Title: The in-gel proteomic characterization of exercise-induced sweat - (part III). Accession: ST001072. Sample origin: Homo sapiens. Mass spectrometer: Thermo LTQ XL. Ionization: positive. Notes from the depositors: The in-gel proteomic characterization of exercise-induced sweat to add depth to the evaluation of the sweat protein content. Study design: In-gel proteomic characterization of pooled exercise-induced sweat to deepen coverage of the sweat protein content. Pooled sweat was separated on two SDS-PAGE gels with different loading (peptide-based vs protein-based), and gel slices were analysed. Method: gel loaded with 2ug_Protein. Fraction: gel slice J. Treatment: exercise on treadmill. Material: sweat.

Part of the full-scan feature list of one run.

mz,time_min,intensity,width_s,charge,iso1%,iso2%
700.369,30.85,1.2e5,32,-,-,-
848.409,30.98,1.6e5,30,-,-,-
357.066,30.98,2.2e4,124,-,-,-
763.161,31.08,4.2e5,16,-,-,-
706.827,31.08,3.2e5,60,-,-,-
762.559,31.08,2.7e5,32,-,-,-
748.290,31.08,2.3e5,24,-,-,-
861.375,31.08,1.2e5,19,1,36,-
588.260,31.08,1.0e5,24,-,-,-
865.725,31.08,7.9e4,48,-,-,-
866.392,31.08,6.0e4,41,-,-,-
655.311,31.08,4.3e4,36,-,-,-
674.077,31.17,2.7e5,16,-,-,-
673.575,31.17,1.9e5,22,-,-,-
480.218,31.25,3.9e5,19,-,-,-
921.476,31.25,2.3e5,27,-,-,-
1353.697,31.35,4.1e5,43,1,67,-
922.448,31.35,2.8e5,32,-,-,-
668.347,31.35,1.7e5,32,-,-,-
444.226,31.42,4.3e5,37,-,-,-
933.497,31.42,4.0e5,26,-,-,-
989.513,31.42,3.9e5,22,-,-,-
1026.479,31.42,3.8e5,16,-,-,-
412.254,31.42,3.5e5,21,-,-,-
486.209,31.42,3.4e5,26,-,-,-
627.354,31.42,3.4e5,43,-,-,-
666.396,31.42,3.1e5,21,-,-,-
1028.975,31.42,3.0e5,32,1,93,91
369.151,31.42,2.9e5,26,-,-,-
430.265,31.42,2.8e5,21,-,-,-
699.413,31.42,2.7e5,26,-,-,-
1043.949,31.42,2.7e5,26,-,-,-
416.159,31.42,2.5e5,21,-,-,-
933.997,31.42,2.2e5,38,-,-,-
567.323,31.42,2.1e5,26,-,-,-
868.450,31.42,1.8e5,21,-,-,-
452.176,31.42,1.7e5,26,-,-,-
453.281,31.48,4.2e5,21,-,-,-
605.847,31.48,4.2e5,37,2,85,-
527.262,31.48,3.9e5,21,-,-,-
